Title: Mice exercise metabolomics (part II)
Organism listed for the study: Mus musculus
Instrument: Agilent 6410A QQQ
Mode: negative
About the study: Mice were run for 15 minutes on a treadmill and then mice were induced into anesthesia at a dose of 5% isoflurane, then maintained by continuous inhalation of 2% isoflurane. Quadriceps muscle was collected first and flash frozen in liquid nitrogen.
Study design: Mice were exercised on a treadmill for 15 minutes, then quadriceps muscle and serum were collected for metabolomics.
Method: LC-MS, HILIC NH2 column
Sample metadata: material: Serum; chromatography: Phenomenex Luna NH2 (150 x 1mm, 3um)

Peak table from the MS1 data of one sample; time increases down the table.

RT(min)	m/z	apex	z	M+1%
26.84	458.229	7.4e2	-	-
26.84	486.261	7.2e2	-	-
26.85	477.271	1.5e3	-	-
26.85	299.826	1.5e3	-	-
26.85	661.374	9.4e2	-	-
26.85	250.988	7.6e2	-	-
26.87	341.042	7.7e2	-	-
26.87	880.032	7.6e2	-	-
26.87	636.369	6.7e2	-	-
26.89	501.272	1.3e3	-	-
26.89	444.248	1.0e3	-	-
26.89	366.896	1.0e3	-	-
26.89	519.276	9.4e2	-	-
26.89	274.062	9.3e2	-	-
26.89	663.361	8.2e2	-	-
26.89	473.277	7.9e2	-	-
26.89	407.280	7.1e2	-	-
26.89	344.987	7.0e2	-	-
26.89	327.028	6.9e2	-	-
26.89	268.911	6.9e2	-	-
26.89	545.292	6.7e2	-	-
26.90	330.984	1.6e3	-	-
26.90	310.910	1.5e3	-	-
26.90	156.955	1.1e3	-	-
26.92	297.831	1.8e3	-	-
26.92	449.298	1.4e3	-	-
26.92	394.979	1.2e3	-	-
26.92	174.067	1.1e3	-	-
26.92	116.967	1.0e3	-	-
26.92	423.281	9.4e2	-	-
26.92	186.979	7.6e2	-	-
26.92	333.804	6.8e2	-	-
26.94	444.977	1.5e3	-	-
26.94	214.920	1.4e3	-	-
26.94	160.845	1.0e3	-	-
26.94	271.163	9.5e2	-	-
26.94	211.938	9.1e2	-	-
26.94	259.822	8.9e2	-	-
26.94	162.843	8.4e2	-	-
26.94	637.348	7.7e2	-	-
